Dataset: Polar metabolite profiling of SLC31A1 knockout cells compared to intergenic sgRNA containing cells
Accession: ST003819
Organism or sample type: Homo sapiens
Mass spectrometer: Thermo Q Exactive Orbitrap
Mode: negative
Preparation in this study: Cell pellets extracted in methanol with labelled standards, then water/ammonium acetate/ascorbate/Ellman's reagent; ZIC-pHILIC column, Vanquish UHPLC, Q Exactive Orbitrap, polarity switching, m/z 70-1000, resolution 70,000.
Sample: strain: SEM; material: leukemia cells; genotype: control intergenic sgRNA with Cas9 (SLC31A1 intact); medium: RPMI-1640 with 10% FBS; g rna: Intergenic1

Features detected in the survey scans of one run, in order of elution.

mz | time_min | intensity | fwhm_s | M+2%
87.885 | 7.21 | 2.7e5 | 27 | -
257.030 | 7.21 | 2.6e5 | 14 | -
306.971 | 7.21 | 1.9e5 | 12 | -
245.030 | 7.21 | 1.8e5 | 22 | -
263.017 | 7.21 | 1.5e5 | 13 | -
483.077 | 7.21 | 1.3e5 | 7 | -
671.014 | 7.21 | 1.2e5 | 12 | -
637.009 | 7.21 | 1.2e5 | 9 | -
680.976 | 7.21 | 1.1e5 | 9 | -
269.030 | 7.21 | 1.1e5 | 31 | -
274.057 | 7.21 | 1.1e5 | 16 | -
263.997 | 7.23 | 2.3e5 | 13 | -
395.007 | 7.23 | 2.1e5 | 32 | -
195.030 | 7.23 | 9.8e4 | 19 | -
215.067 | 7.23 | 8.4e4 | 12 | -
108.003 | 7.25 | 3.8e5 | 9 | -
331.067 | 7.25 | 3.7e5 | 29 | -
329.052 | 7.25 | 3.6e5 | 18 | -
395.179 | 7.25 | 2.3e5 | 14 | -
180.988 | 7.25 | 1.1e5 | 44 | -
586.993 | 7.26 | 1.1e6 | 9 | -
372.971 | 7.26 | 4.7e5 | 10 | -
93.034 | 7.26 | 1.6e5 | 50 | -
288.917 | 7.28 | 4.0e5 | 67 | -
319.067 | 7.28 | 3.9e5 | 17 | -
259.046 | 7.28 | 2.9e5 | 40 | -
294.993 | 7.28 | 2.5e5 | 12 | -
198.062 | 7.28 | 2.4e5 | 13 | -
394.747 | 7.28 | 2.2e5 | 13 | -
197.910 | 7.28 | 2.0e5 | 22 | -
154.003 | 7.28 | 2.0e5 | 17 | -
221.067 | 7.28 | 1.6e5 | 10 | -
343.068 | 7.28 | 1.4e5 | 17 | -
309.083 | 7.28 | 8.5e4 | 15 | -
162.041 | 7.30 | 3.7e5 | 54 | -
629.005 | 7.30 | 3.2e5 | 13 | -
85.029 | 7.30 | 2.2e5 | 13 | -
201.004 | 7.30 | 1.7e5 | 13 | -
371.975 | 7.30 | 1.5e5 | 13 | -
271.046 | 7.30 | 1.4e5 | 22 | -
167.058 | 7.30 | 1.1e5 | 79 | -
371.062 | 7.30 | 8.5e4 | 18 | -
323.062 | 7.32 | 1.0e6 | 13 | -
171.041 | 7.32 | 5.2e5 | 22 | -
108.003 | 7.32 | 3.0e5 | 5 | -
394.759 | 7.32 | 2.9e5 | 13 | -
211.025 | 7.32 | 1.4e5 | 74 | -
145.051 | 7.32 | 1.3e5 | 14 | -
260.981 | 7.32 | 1.0e5 | 9 | -
157.087 | 7.32 | 9.3e4 | 29 | -
157.014 | 7.32 | 8.9e4 | 17 | -
152.996 | 7.34 | 7.5e5 | 9 | -
197.913 | 7.34 | 2.5e5 | 57 | -
153.946 | 7.34 | 1.0e5 | 54 | -
231.989 | 7.34 | 8.5e4 | 17 | -
460.900 | 7.36 | 8.7e5 | 68 | -
298.003 | 7.36 | 6.1e5 | 15 | -
311.041 | 7.36 | 2.8e5 | 14 | -
548.967 | 7.36 | 2.5e5 | 10 | -
104.035 | 7.36 | 2.0e5 | 9 | -
103.999 | 7.36 | 1.6e5 | 70 | -
125.007 | 7.36 | 1.3e5 | 17 | -
106.996 | 7.38 | 1.4e6 | 20 | -
245.039 | 7.38 | 1.4e6 | 15 | -
391.088 | 7.38 | 4.5e5 | 18 | -
395.168 | 7.38 | 1.8e5 | 6 | -
206.031 | 7.38 | 1.7e5 | 10 | -
355.001 | 7.38 | 1.7e5 | 15 | -
198.038 | 7.38 | 1.1e5 | 10 | -
124.988 | 7.38 | 9.9e4 | 29 | -
120.070 | 7.40 | 1.3e6 | 13 | -
377.073 | 7.40 | 7.4e5 | 12 | -
197.977 | 7.40 | 4.5e5 | 23 | -
187.098 | 7.40 | 4.1e5 | 14 | -
169.098 | 7.40 | 1.8e5 | 89 | -
315.072 | 7.40 | 1.5e5 | 10 | -
86.025 | 7.40 | 1.3e5 | 25 | -
149.997 | 7.40 | 1.1e5 | 52 | -
221.155 | 7.40 | 1.1e5 | 20 | -
182.046 | 7.42 | 3.9e5 | 13 | -
154.996 | 7.42 | 2.3e5 | 30 | -
163.113 | 7.42 | 2.3e5 | 97 | -
170.997 | 7.42 | 2.2e5 | 18 | -
203.056 | 7.42 | 1.5e5 | 14 | -
239.140 | 7.42 | 1.4e5 | 63 | -
487.003 | 7.42 | 1.0e5 | 12 | -
231.051 | 7.44 | 7.1e5 | 32 | -
287.041 | 7.44 | 4.9e5 | 14 | -
139.999 | 7.44 | 2.7e5 | 13 | -
198.059 | 7.44 | 2.4e5 | 14 | -
265.056 | 7.44 | 1.6e5 | 44 | -
166.015 | 7.44 | 1.5e5 | 104 | -
154.047 | 7.44 | 1.2e5 | 66 | -
197.977 | 7.46 | 5.4e5 | 66 | -
701.028 | 7.46 | 2.2e5 | 15 | -
113.024 | 7.46 | 1.5e5 | 18 | -
237.061 | 7.46 | 1.3e5 | 29 | -
361.078 | 7.46 | 1.2e5 | 35 | -
389.996 | 7.46 | 1.1e5 | 18 | -
100.004 | 7.46 | 1.0e5 | 18 | -
215.978 | 7.46 | 1.0e5 | 50 | -
199.025 | 7.48 | 3.0e5 | 22 | -
394.763 | 7.48 | 2.0e5 | 10 | -
198.000 | 7.48 | 1.8e5 | 18 | -
784.155 | 7.48 | 1.3e5 | 13 | -
163.061 | 7.48 | 1.3e5 | 13 | -
341.052 | 7.48 | 9.6e4 | 22 | -
172.958 | 7.50 | 5.3e5 | 29 | -
219.968 | 7.50 | 1.9e5 | 25 | -
155.035 | 7.50 | 9.5e4 | 29 | -
232.055 | 7.50 | 8.8e4 | 18 | -
275.041 | 7.51 | 7.0e5 | 16 | -
199.991 | 7.51 | 5.9e5 | 90 | -
154.947 | 7.51 | 2.9e5 | 14 | -
197.915 | 7.51 | 1.9e5 | 14 | -
175.025 | 7.51 | 1.8e5 | 21 | -
143.035 | 7.51 | 1.8e5 | 15 | -
550.919 | 7.51 | 1.7e5 | 25 | -
232.925 | 7.51 | 1.2e5 | 15 | -
299.041 | 7.51 | 1.2e5 | 28 | -
245.078 | 7.51 | 9.0e4 | 16 | -
194.906 | 7.53 | 3.7e5 | 22 | -
459.905 | 7.53 | 3.4e5 | 67 | -
247.046 | 7.53 | 3.2e5 | 21 | -
136.994 | 7.53 | 2.9e5 | 67 | -
151.061 | 7.53 | 2.7e5 | 12 | -
395.173 | 7.53 | 2.4e5 | 24 | -
258.921 | 7.53 | 2.2e5 | 29 | -
154.003 | 7.53 | 1.8e5 | 39 | -
228.051 | 7.53 | 1.2e5 | 45 | -
328.068 | 7.53 | 1.2e5 | 20 | -
198.003 | 7.53 | 1.1e5 | 51 | -
263.999 | 7.53 | 9.0e4 | 6 | -
410.960 | 7.55 | 8.5e5 | 5 | -
277.943 | 7.55 | 8.4e5 | 5 | -
245.971 | 7.55 | 6.0e5 | 5 | -
365.975 | 7.55 | 4.0e5 | 5 | -
201.982 | 7.55 | 2.3e5 | 25 | -
240.051 | 7.55 | 1.7e5 | 10 | -
111.020 | 7.55 | 1.6e5 | 7 | -
347.062 | 7.55 | 1.3e5 | 9 | -
157.051 | 7.55 | 9.2e4 | 29 | -
215.056 | 7.55 | 9.1e4 | 12 | -
293.051 | 7.57 | 9.3e5 | 16 | -
148.994 | 7.57 | 7.6e5 | 13 | -
289.056 | 7.57 | 3.7e5 | 22 | -
159.030 | 7.57 | 1.8e5 | 17 | -
212.076 | 7.57 | 1.8e5 | 12 | -
349.078 | 7.57 | 1.4e5 | 32 | -
243.051 | 7.57 | 1.4e5 | 20 | -
657.036 | 7.57 | 1.3e5 | 19 | -
272.883 | 7.57 | 1.2e5 | 13 | -
195.906 | 7.57 | 9.3e4 | 12 | -
265.073 | 7.59 | 2.4e5 | 9 | -
197.974 | 7.59 | 2.1e5 | 27 | -
258.062 | 7.59 | 1.7e5 | 24 | -
185.112 | 7.59 | 1.5e5 | 47 | -
321.064 | 7.59 | 1.2e5 | 19 | -
336.990 | 7.59 | 1.0e5 | 7 | -
462.895 | 7.59 | 1.0e5 | 42 | -
202.049 | 7.59 | 9.0e4 | 10 | -
344.976 | 7.59 | 8.7e4 | 6 | -
197.996 | 7.61 | 5.1e5 | 83 | -
185.057 | 7.61 | 4.3e5 | 12 | -
291.072 | 7.61 | 3.9e5 | 22 | -
105.024 | 7.61 | 3.0e5 | 9 | -
153.019 | 7.61 | 2.3e5 | 24 | -
248.046 | 7.61 | 1.6e5 | 6 | -
177.040 | 7.61 | 1.5e5 | 27 | -
164.035 | 7.61 | 9.9e4 | 16 | -
180.067 | 7.63 | 1.3e6 | 13 | -
226.036 | 7.63 | 4.8e5 | 15 | -
291.053 | 7.63 | 1.9e5 | 14 | -
186.087 | 7.63 | 1.8e5 | 14 | -
189.091 | 7.63 | 1.6e5 | 15 | -
419.064 | 7.63 | 1.4e5 | 9 | -
363.075 | 7.63 | 9.9e4 | 13 | -
188.025 | 7.63 | 9.7e4 | 8 | -
140.035 | 7.63 | 9.4e4 | 12 | -
533.964 | 7.63 | 9.3e4 | 16 | -
204.088 | 7.63 | 8.4e4 | 10 | -
277.037 | 7.65 | 8.5e5 | 10 | -
189.021 | 7.65 | 2.8e5 | 12 | -
375.074 | 7.65 | 2.3e5 | 8 | -
276.041 | 7.65 | 2.1e5 | 10 | -
154.004 | 7.65 | 1.9e5 | 10 | -
382.959 | 7.65 | 1.4e5 | 15 | -
223.009 | 7.65 | 8.7e4 | 15 | -
214.036 | 7.67 | 4.4e5 | 16 | -
170.046 | 7.67 | 1.5e5 | 16 | -
328.048 | 7.67 | 1.3e5 | 12 | -
234.992 | 7.69 | 5.3e5 | 9 | -
131.015 | 7.69 | 4.8e5 | 10 | -
341.018 | 7.69 | 4.3e5 | 8 | -
345.083 | 7.69 | 2.9e5 | 19 | -
274.037 | 7.69 | 2.7e5 | 14 | -
296.013 | 7.69 | 2.5e5 | 9 | -
254.001 | 7.69 | 2.4e5 | 7 | -
531.967 | 7.69 | 2.1e5 | 16 | -
303.984 | 7.69 | 1.3e5 | 14 | -
130.019 | 7.69 | 1.1e5 | 9 | -
221.047 | 7.69 | 9.1e4 | 13 | -
610.011 | 7.69 | 8.7e4 | 9 | -
106.996 | 7.71 | 1.3e6 | 6 | -
297.009 | 7.71 | 7.4e5 | 10 | -
105.022 | 7.71 | 5.9e5 | 9 | -
101.005 | 7.71 | 2.3e5 | 9 | -
215.067 | 7.71 | 2.2e5 | 14 | -
105.030 | 7.71 | 1.2e5 | 6 | -
105.007 | 7.71 | 1.0e5 | 8 | -
209.993 | 7.71 | 8.7e4 | 8 | -
130.014 | 7.73 | 7.4e5 | 5 | -
187.073 | 7.73 | 5.5e5 | 10 | -
304.981 | 7.73 | 5.3e5 | 15 | -
207.997 | 7.73 | 4.3e5 | 16 | -
80.965 | 7.73 | 4.1e5 | 103 | -
146.975 | 7.73 | 3.9e5 | 10 | -
104.990 | 7.73 | 3.2e5 | 9 | -
72.993 | 7.73 | 3.1e5 | 22 | -
164.986 | 7.73 | 1.7e5 | 12 | -
303.072 | 7.73 | 1.5e5 | 45 | -
278.999 | 7.73 | 1.4e5 | 13 | -
224.953 | 7.73 | 1.0e5 | 9 | -
139.051 | 7.73 | 1.0e5 | 14 | -
96.009 | 7.73 | 9.2e4 | 58 | -
267.018 | 7.73 | 8.5e4 | 9 | -
286.970 | 7.75 | 1.2e6 | 19 | -
249.042 | 7.75 | 5.5e5 | 17 | -
149.046 | 7.75 | 4.0e5 | 12 | -
219.051 | 7.75 | 2.8e5 | 32 | -
278.069 | 7.75 | 2.8e5 | 10 | -
263.058 | 7.75 | 2.1e5 | 12 | -
105.049 | 7.75 | 1.5e5 | 12 | -
287.970 | 7.75 | 1.5e5 | 9 | -
288.967 | 7.75 | 1.3e5 | 12 | -
232.063 | 7.75 | 1.3e5 | 8 | -
408.956 | 7.75 | 1.3e5 | 12 | -
169.062 | 7.75 | 1.1e5 | 14 | -
107.991 | 7.75 | 9.9e4 | 34 | -
157.087 | 7.75 | 8.7e4 | 27 | -
253.035 | 7.75 | 8.6e4 | 19 | -
285.974 | 7.77 | 3.4e5 | 16 | -
304.048 | 7.77 | 3.0e5 | 10 | -
305.032 | 7.77 | 2.5e5 | 10 | -
275.021 | 7.77 | 1.9e5 | 15 | -
301.085 | 7.77 | 1.8e5 | 9 | -
303.036 | 7.77 | 1.6e5 | 15 | -
203.037 | 7.77 | 1.4e5 | 15 | -
292.964 | 7.77 | 1.2e5 | 31 | -
363.951 | 7.77 | 1.0e5 | 12 | -
408.981 | 7.77 | 1.0e5 | 79 | -
272.041 | 7.78 | 1.3e6 | 13 | -
277.943 | 7.78 | 4.3e5 | 28 | -
364.948 | 7.78 | 2.4e5 | 19 | -
153.991 | 7.78 | 2.1e5 | 37 | -
303.052 | 7.78 | 1.4e5 | 6 | -
293.069 | 7.78 | 1.1e5 | 20 | -
656.890 | 7.78 | 1.1e5 | 59 | -
269.030 | 7.78 | 8.5e4 | 20 | -
235.046 | 7.80 | 2.9e5 | 19 | -
214.985 | 7.80 | 1.8e5 | 34 | -
221.030 | 7.80 | 1.3e5 | 15 | -
251.041 | 7.80 | 1.3e5 | 20 | -
758.972 | 7.80 | 8.8e4 | 16 | -
792.940 | 7.82 | 9.9e5 | 24 | -
227.020 | 7.82 | 7.5e5 | 12 | -
108.003 | 7.82 | 3.0e5 | 29 | -
387.057 | 7.82 | 2.8e5 | 13 | -
142.999 | 7.82 | 2.2e5 | 9 | -
186.041 | 7.82 | 1.9e5 | 13 | -
87.885 | 7.82 | 1.8e5 | 21 | -
495.892 | 7.82 | 1.2e5 | 14 | -
195.906 | 7.82 | 1.1e5 | 9 | -
365.073 | 7.82 | 1.1e5 | 13 | -
245.043 | 7.82 | 9.7e4 | 8 | -
124.988 | 7.82 | 8.9e4 | 13 | -
106.996 | 7.84 | 1.4e6 | 10 | -
233.030 | 7.84 | 7.2e5 | 12 | -
323.062 | 7.84 | 3.9e5 | 29 | -
154.947 | 7.84 | 2.5e5 | 30 | -
139.994 | 7.84 | 2.2e5 | 80 | -
395.000 | 7.84 | 2.1e5 | 22 | -
555.999 | 7.84 | 1.9e5 | 38 | -
294.009 | 7.84 | 1.9e5 | 26 | -
273.025 | 7.84 | 1.7e5 | 10 | -
172.025 | 7.84 | 1.3e5 | 23 | -
629.974 | 7.84 | 1.3e5 | 24 | -
609.957 | 7.84 | 1.0e5 | 21 | -
622.994 | 7.84 | 1.0e5 | 6 | -
152.985 | 7.84 | 9.4e4 | 24 | -
229.035 | 7.86 | 5.2e5 | 19 | -
142.015 | 7.86 | 4.8e5 | 20 | -
154.003 | 7.86 | 2.0e5 | 27 | -
120.999 | 7.86 | 1.7e5 | 6 | -
263.999 | 7.86 | 8.5e4 | 21 | -
135.945 | 7.86 | 8.5e4 | 14 | -
128.007 | 7.88 | 1.3e6 | 6 | -
578.931 | 7.88 | 2.8e5 | 14 | -
393.067 | 7.88 | 1.4e5 | 17 | -
93.034 | 7.88 | 1.0e5 | 24 | -
126.020 | 7.88 | 9.1e4 | 27 | -
198.954 | 7.90 | 2.1e5 | 27 | -
175.025 | 7.90 | 9.1e4 | 9 | -
187.025 | 7.92 | 1.3e6 | 15 | -
204.051 | 7.92 | 5.5e5 | 23 | -
126.999 | 7.92 | 2.2e5 | 7 | -
472.942 | 7.92 | 1.7e5 | 27 | -
461.903 | 7.92 | 1.7e5 | 31 | -
192.051 | 7.92 | 1.6e5 | 13 | -
550.919 | 7.92 | 1.3e5 | 20 | -
170.986 | 7.92 | 1.2e5 | 6 | -
106.996 | 7.94 | 1.4e6 | 9 | -
317.052 | 7.94 | 7.8e5 | 21 | 8
217.035 | 7.94 | 4.4e5 | 21 | -
210.041 | 7.94 | 4.1e5 | 13 | -
262.057 | 7.94 | 3.7e5 | 17 | -
157.014 | 7.94 | 1.3e5 | 21 | -
441.978 | 7.94 | 9.8e4 | 14 | -
305.000 | 7.94 | 9.5e4 | 21 | -
161.036 | 7.94 | 8.7e4 | 9 | -
221.155 | 7.94 | 8.6e4 | 44 | -
394.944 | 7.96 | 4.5e5 | 27 | -
220.179 | 7.96 | 3.5e5 | 114 | -
371.987 | 7.96 | 3.4e5 | 20 | -
86.025 | 7.96 | 1.6e5 | 31 | -
394.762 | 7.96 | 1.3e5 | 14 | -
385.983 | 7.98 | 8.7e4 | 14 | -
127.009 | 8.00 | 2.4e5 | 14 | -
336.899 | 8.00 | 1.4e5 | 23 | -
126.965 | 8.00 | 1.0e5 | 15 | -
401.977 | 8.02 | 1.6e5 | 12 | -
364.001 | 8.02 | 1.5e5 | 17 | -
164.056 | 8.02 | 1.2e5 | 14 | -
370.991 | 8.02 | 1.1e5 | 20 | -
403.061 | 8.04 | 7.7e5 | 21 | -
359.062 | 8.04 | 4.8e5 | 16 | -
131.035 | 8.04 | 4.7e5 | 12 | -
627.947 | 8.04 | 2.5e5 | 23 | -
110.025 | 8.04 | 2.2e5 | 16 | -
272.883 | 8.04 | 2.0e5 | 22 | -
419.034 | 8.04 | 1.4e5 | 22 | -
794.940 | 8.04 | 1.2e5 | 24 | -
181.062 | 8.04 | 1.2e5 | 6 | -
444.965 | 8.04 | 1.1e5 | 23 | -
197.958 | 8.04 | 1.0e5 | 27 | -
594.092 | 8.04 | 9.5e4 | 15 | -
616.088 | 8.06 | 2.3e5 | 16 | -
218.031 | 8.06 | 2.1e5 | 30 | -
151.997 | 8.06 | 1.9e5 | 26 | -
411.012 | 8.06 | 1.5e5 | 23 | -
394.751 | 8.06 | 1.5e5 | 19 | -
232.046 | 8.06 | 1.5e5 | 10 | -
401.124 | 8.06 | 1.4e5 | 24 | -
179.056 | 8.06 | 1.3e5 | 23 | -
381.079 | 8.06 | 1.3e5 | 27 | -
372.972 | 8.06 | 9.8e4 | 14 | -
445.062 | 8.06 | 8.6e4 | 12 | -
389.073 | 8.08 | 1.3e6 | 14 | -
243.051 | 8.08 | 8.1e5 | 10 | -
273.061 | 8.08 | 5.2e5 | 15 | -
402.991 | 8.08 | 4.6e5 | 10 | -
319.067 | 8.08 | 4.3e5 | 16 | -
321.083 | 8.08 | 3.4e5 | 15 | -
808.123 | 8.08 | 2.1e5 | 12 | -
223.046 | 8.08 | 1.9e5 | 23 | -
295.067 | 8.08 | 1.8e5 | 13 | -
403.556 | 8.08 | 1.8e5 | 15 | -
272.054 | 8.08 | 1.6e5 | 15 | -
323.079 | 8.08 | 1.4e5 | 7 | -
238.007 | 8.08 | 1.4e5 | 9 | -
325.998 | 8.08 | 1.3e5 | 13 | -
415.052 | 8.08 | 1.3e5 | 10 | -
251.997 | 8.08 | 1.1e5 | 15 | -
143.035 | 8.08 | 1.1e5 | 20 | -
191.056 | 8.08 | 1.0e5 | 10 | -
238.128 | 8.08 | 8.7e4 | 17 | -
148.994 | 8.09 | 7.0e5 | 47 | -
229.959 | 8.09 | 4.8e5 | 13 | -
460.960 | 8.09 | 2.6e5 | 26 | -
154.996 | 8.09 | 2.1e5 | 50 | -
197.910 | 8.09 | 1.9e5 | 10 | -
249.061 | 8.09 | 1.7e5 | 28 | -
127.999 | 8.09 | 1.5e5 | 31 | -
216.051 | 8.09 | 1.5e5 | 20 | -
639.026 | 8.09 | 1.3e5 | 8 | -
299.041 | 8.09 | 1.2e5 | 22 | -
333.083 | 8.09 | 1.1e5 | 19 | -
161.046 | 8.09 | 9.6e4 | 15 | -
339.036 | 8.09 | 9.6e4 | 14 | -
379.088 | 8.09 | 9.5e4 | 12 | -
154.014 | 8.11 | 6.3e5 | 26 | -
316.981 | 8.11 | 6.1e5 | 9 | -
194.906 | 8.11 | 5.3e5 | 28 | -
239.004 | 8.11 | 5.1e5 | 9 | -
88.004 | 8.11 | 3.6e5 | 13 | -
308.080 | 8.11 | 3.4e5 | 8 | -
297.912 | 8.11 | 3.4e5 | 9 | -
111.020 | 8.11 | 2.9e5 | 12 | -
313.057 | 8.11 | 2.7e5 | 9 | -
185.987 | 8.11 | 2.3e5 | 37 | -
